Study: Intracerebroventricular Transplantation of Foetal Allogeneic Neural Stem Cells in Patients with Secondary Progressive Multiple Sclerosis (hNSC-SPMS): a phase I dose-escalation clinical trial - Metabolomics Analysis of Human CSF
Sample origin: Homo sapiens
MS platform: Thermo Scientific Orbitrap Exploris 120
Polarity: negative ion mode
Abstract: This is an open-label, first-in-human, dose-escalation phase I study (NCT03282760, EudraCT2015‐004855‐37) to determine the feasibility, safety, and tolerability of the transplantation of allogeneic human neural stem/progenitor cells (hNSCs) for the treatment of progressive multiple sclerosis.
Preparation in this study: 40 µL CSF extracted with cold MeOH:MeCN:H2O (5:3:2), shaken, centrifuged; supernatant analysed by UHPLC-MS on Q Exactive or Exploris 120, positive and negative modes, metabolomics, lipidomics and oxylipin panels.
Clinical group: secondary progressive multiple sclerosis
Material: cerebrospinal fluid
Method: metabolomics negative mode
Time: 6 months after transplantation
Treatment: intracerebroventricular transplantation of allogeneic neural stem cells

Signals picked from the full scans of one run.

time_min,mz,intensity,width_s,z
3.83,239.871,7.2e4,7,-
3.84,240.871,2.2e5,9,-
3.84,238.870,1.4e5,9,-
3.84,271.228,1.3e5,4,-
3.84,237.871,1.5e5,11,-
3.84,203.869,7.8e4,4,-
3.85,172.958,2.8e5,11,-
3.85,185.155,1.3e5,2,-
3.85,236.870,7.7e4,8,-
3.85,167.038,2.1e5,5,-
3.86,339.003,8.4e4,10,-
3.86,116.934,2.4e5,9,-
3.86,118.927,1.9e5,12,-
3.86,204.971,1.1e5,4,-
3.86,195.906,7.1e5,14,-
3.86,272.883,5.6e5,12,-
3.86,192.911,2.6e5,14,-
3.87,114.936,5.5e5,6,-
3.87,130.931,4.4e5,6,-
3.87,199.170,2.1e5,2,1
3.87,132.929,1.8e5,6,-
3.88,96.970,2.7e5,3,-
3.88,112.988,6.3e4,4,-
3.88,262.955,6.0e4,5,-
3.88,383.190,3.5e5,2,1
3.88,329.270,8.5e4,3,-
3.88,176.895,7.1e4,10,-
3.89,225.186,1.3e5,2,-
3.89,273.883,1.3e5,10,-
3.89,213.186,1.2e5,3,-
3.89,379.252,8.3e4,3,-
3.89,222.937,7.9e4,11,-
3.89,196.904,6.7e4,4,-
3.89,106.041,9.0e4,1,-
3.89,220.945,6.7e4,5,-
3.90,114.935,4.9e5,8,-
3.90,120.032,2.3e5,7,-
3.91,103.040,2.7e5,3,-
3.91,389.077,9.6e4,33,1
3.91,196.910,7.1e4,14,-
